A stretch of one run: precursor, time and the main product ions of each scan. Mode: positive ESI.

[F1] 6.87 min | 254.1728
    254.1726 [125]
    237.0759 [46]
    149.0235 [999]
    89.0598 [320]

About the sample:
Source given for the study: environmental samples
MS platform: Q Exactive
Sample: material: reef water dissolved organic matter; setting: coral reef
Project: Moorea2021 Diel PearlJam Recharge
